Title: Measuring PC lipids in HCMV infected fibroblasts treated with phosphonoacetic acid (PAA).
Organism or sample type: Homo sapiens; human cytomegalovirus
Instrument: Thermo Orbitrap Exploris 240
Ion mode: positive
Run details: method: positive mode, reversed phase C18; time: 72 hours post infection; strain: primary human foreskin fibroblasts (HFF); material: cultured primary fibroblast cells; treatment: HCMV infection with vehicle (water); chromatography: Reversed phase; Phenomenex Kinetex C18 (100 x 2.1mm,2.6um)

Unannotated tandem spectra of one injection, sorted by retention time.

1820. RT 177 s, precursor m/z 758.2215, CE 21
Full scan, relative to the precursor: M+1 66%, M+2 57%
strong (>30%): 299.0615 758.2214
medium (5-30%): 149.0449 221.0845 281.0511 355.0705 359.0289 415.0364 429.0875 503.1087

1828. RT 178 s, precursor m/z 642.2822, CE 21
strong (>30%): 203.0854
medium (5-30%): 80.9480 100.8985 224.9864 549.3129 555.0814 636.9987

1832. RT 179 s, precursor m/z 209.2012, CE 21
strong (>30%): 209.2013
weak (<5%): 115.1027

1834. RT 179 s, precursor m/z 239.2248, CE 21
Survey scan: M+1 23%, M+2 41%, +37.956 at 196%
strong (>30%): 102.1277
medium (5-30%): 103.9258

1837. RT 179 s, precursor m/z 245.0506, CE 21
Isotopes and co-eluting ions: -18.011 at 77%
strong (>30%): 231.0352
medium (5-30%): 245.0504

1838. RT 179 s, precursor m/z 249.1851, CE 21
strong (>30%): 80.9480 249.1841
medium (5-30%): 63.8846 81.0201 133.1009 200.2404

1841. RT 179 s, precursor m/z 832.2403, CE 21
strong (>30%): 203.0853 355.0689 832.2396
medium (5-30%): 149.0456 221.0846 239.0961 281.0510 299.0620 359.0290 415.0357

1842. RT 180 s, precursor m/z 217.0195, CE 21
strong (>30%): 155.0705 173.0808 203.0038 217.0193
medium (5-30%): 59.0688 111.0440 187.0090 199.0090

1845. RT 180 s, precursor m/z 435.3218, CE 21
strong (>30%): 85.1670 87.2378 92.7345 102.0431 108.6477 142.9641 155.4706 178.5356 232.2305 246.6124

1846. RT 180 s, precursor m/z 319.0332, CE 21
strong (>30%): 275.0075 305.0174 319.0331
medium (5-30%): 68.9366 69.1026 126.8833

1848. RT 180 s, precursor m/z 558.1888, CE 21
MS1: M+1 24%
strong (>30%): 76.9160 80.9478 102.1231 112.0183 167.9731 202.0897 227.0864

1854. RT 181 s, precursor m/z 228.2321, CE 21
strong (>30%): 228.2319
medium (5-30%): 121.1374

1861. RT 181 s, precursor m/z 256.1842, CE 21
strong (>30%): 256.1843
medium (5-30%): 194.0094
weak (<5%): 88.0757

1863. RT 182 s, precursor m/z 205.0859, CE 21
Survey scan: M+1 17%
strong (>30%): 149.0231
medium (5-30%): 205.0851

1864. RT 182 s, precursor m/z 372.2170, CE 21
strong (>30%): 60.0809 73.0467 286.0110 356.0700
medium (5-30%): 80.9479 126.8955 280.3175 285.0114 347.4282

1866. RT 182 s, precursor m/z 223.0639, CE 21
strong (>30%): 223.0636
medium (5-30%): 66.0657 93.9559 100.9560 124.1350 131.8619 149.0233 191.9250

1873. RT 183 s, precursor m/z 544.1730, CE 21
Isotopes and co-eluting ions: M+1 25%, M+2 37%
strong (>30%): 203.0851
medium (5-30%): 80.9479 82.8728 136.9028 376.0982 524.9362 539.7874

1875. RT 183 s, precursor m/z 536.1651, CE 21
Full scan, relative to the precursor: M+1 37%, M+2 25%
strong (>30%): 80.9481 299.0616 536.1654
medium (5-30%): 82.9448 159.0861 249.9917 281.0511 327.0937 383.8029 415.0382

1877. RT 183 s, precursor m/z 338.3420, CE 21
strong (>30%): 203.0849 338.3416
medium (5-30%): 244.9003 252.0806

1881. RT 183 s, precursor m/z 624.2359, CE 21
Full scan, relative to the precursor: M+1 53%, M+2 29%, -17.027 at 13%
strong (>30%): 221.0843 258.2361 295.1040 301.7202 311.3821 355.0716 369.1215 397.9412 455.9250 624.2348

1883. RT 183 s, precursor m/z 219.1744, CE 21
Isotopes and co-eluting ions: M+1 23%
strong (>30%): 219.1741
medium (5-30%): 202.0899
weak (<5%): 132.0842

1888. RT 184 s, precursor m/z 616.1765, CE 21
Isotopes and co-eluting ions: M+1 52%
strong (>30%): 616.1761
medium (5-30%): 204.2229 298.7584 476.4701

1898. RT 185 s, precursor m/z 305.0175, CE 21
strong (>30%): 291.0013 305.0183
medium (5-30%): 72.0285 209.1184 224.1684 300.1650

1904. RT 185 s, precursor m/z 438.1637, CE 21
strong (>30%): 53.4177 71.6418 95.5701 115.0369 131.5964 155.5414 240.9118 243.6303 312.7152

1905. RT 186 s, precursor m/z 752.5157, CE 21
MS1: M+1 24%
strong (>30%): 203.0860 752.5128
medium (5-30%): 190.0886 211.9785 277.2177 291.0995 449.2122 595.2471 621.0256 631.3561

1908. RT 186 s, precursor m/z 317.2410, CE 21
strong (>30%): 60.9441 138.0243 146.8951 290.1542 294.7719 299.1629

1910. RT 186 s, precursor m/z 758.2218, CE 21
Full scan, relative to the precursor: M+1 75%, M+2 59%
strong (>30%): 758.2213
medium (5-30%): 203.0856 221.0846 281.0511 299.0615 355.0691 359.0290 415.0361 429.0864 503.1088

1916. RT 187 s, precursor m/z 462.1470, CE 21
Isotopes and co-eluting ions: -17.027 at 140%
strong (>30%): 57.7623 68.3893 83.5810 84.8561 95.3860 155.4436 166.9161 210.6672 278.0258 411.6380

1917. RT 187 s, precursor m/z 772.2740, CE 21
strong (>30%): 82.0595 192.8523 295.1027 388.7444 392.3175 525.5275 646.9876 772.2741

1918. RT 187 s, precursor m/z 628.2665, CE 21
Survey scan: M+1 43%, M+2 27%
strong (>30%): 77.9793 160.8553 244.1378 259.0830 347.2209 501.9695

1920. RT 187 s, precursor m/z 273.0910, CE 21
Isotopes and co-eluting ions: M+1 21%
strong (>30%): 273.0909
weak (<5%): 109.8449

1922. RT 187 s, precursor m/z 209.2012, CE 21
strong (>30%): 209.2014
medium (5-30%): 203.0852
weak (<5%): 53.0790 95.0857 137.9395 149.0234 191.1791

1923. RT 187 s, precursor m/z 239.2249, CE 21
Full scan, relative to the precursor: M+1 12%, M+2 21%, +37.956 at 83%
strong (>30%): 102.1276 203.0861
medium (5-30%): 58.9128 133.0863 239.2246

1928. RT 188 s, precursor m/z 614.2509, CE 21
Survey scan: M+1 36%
strong (>30%): 202.0781
medium (5-30%): 77.0477 98.0740 134.1439 203.0822 301.8807 478.5104

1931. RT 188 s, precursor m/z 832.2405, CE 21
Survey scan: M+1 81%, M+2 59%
strong (>30%): 202.0777 355.0695 832.2395
medium (5-30%): 221.0847 239.0949 281.0525 299.0630 359.0279 415.0366
weak (<5%): 461.8289

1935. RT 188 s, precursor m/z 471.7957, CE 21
strong (>30%): 202.0779
medium (5-30%): 200.9210 203.0845 249.9051 346.1216

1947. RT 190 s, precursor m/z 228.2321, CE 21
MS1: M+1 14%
strong (>30%): 228.2321
weak (<5%): 103.1400 170.9152 185.0018 209.9569 213.9675 215.8490

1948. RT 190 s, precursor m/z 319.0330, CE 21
strong (>30%): 60.9988 275.0081 305.0180 319.0349

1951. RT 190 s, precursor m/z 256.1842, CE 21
strong (>30%): 256.1841
medium (5-30%): 88.0757 194.0093
weak (<5%): 80.9480

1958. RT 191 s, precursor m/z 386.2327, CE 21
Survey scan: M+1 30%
strong (>30%): 58.0169 61.9832 64.8835 80.9477 255.1379

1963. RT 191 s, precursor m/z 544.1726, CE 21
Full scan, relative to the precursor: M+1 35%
strong (>30%): 70.0975 83.9511 119.0149 166.0215 169.7970 171.2113 177.1412

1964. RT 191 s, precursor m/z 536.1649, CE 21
strong (>30%): 299.0612 415.0351 536.1641
medium (5-30%): 62.0719 125.1609 200.2009 281.0512 359.3352 383.8710 394.8972

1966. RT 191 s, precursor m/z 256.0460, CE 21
strong (>30%): 194.0092 256.0459

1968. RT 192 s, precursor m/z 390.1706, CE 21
strong (>30%): 56.9710 127.8290 141.0298 159.8503 168.8969 217.8480 305.0182 306.0187 372.1581 390.1710

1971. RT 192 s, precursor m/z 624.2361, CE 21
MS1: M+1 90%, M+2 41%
strong (>30%): 221.0846 225.0434 239.0957 295.1037 624.2357
medium (5-30%): 130.9325 353.0684

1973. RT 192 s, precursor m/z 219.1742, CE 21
strong (>30%): 219.1743
weak (<5%): 61.0561 155.9062

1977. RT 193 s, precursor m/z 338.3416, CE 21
strong (>30%): 338.3418
medium (5-30%): 118.1135 171.8533 175.1051 326.0659

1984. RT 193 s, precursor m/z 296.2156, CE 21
strong (>30%): 207.1858 296.2154
medium (5-30%): 72.9583 112.0938 125.1074 186.1122 203.0857

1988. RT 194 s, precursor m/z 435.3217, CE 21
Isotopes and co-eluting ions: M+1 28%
strong (>30%): 203.0853
medium (5-30%): 140.9145 142.0228 182.0729 271.8495 358.7742 374.9893 413.8500

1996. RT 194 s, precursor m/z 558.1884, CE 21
strong (>30%): 73.8794 115.9804 141.9301 187.0963 190.9375 278.8633 338.7438 345.8064

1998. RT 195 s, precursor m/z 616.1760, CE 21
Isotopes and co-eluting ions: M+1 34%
strong (>30%): 203.0850 616.1766
medium (5-30%): 75.0589 135.0766 164.9094 271.8473 343.9683

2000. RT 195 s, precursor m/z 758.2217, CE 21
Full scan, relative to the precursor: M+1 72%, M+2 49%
strong (>30%): 299.0615 758.2209
medium (5-30%): 149.0448 203.0853 239.0949 355.0694 359.0290 415.0366 429.0885 503.1073

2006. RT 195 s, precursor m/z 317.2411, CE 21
strong (>30%): 203.0856
medium (5-30%): 69.9210 80.9480 104.0489 164.1932 199.0359

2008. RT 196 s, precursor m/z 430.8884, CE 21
strong (>30%): 98.9841 108.1154 317.1131 413.7904

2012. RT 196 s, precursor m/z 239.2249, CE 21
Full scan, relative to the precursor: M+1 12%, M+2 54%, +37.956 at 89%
strong (>30%): 102.1277 203.0851
medium (5-30%): 70.0059 91.9227 133.9901 189.1363

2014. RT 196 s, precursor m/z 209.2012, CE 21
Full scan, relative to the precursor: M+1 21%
strong (>30%): 209.2011
weak (<5%): 149.0231 151.1481 162.1349

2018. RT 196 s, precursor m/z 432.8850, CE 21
strong (>30%): 53.9647 69.8931 71.0306 80.9480 98.9842 129.0558 129.9700 374.0020 422.7452 432.8841

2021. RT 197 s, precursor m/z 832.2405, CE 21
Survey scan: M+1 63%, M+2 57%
strong (>30%): 355.0697 832.2393
medium (5-30%): 149.0452 221.0847 239.0954 281.0501 299.0621 359.0287 415.0374 429.0876

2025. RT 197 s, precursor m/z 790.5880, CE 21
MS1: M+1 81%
strong (>30%): 203.0852 790.5864
medium (5-30%): 107.3108 125.6141 148.2304 157.1832

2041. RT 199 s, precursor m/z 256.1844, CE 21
strong (>30%): 256.1843
medium (5-30%): 194.0095
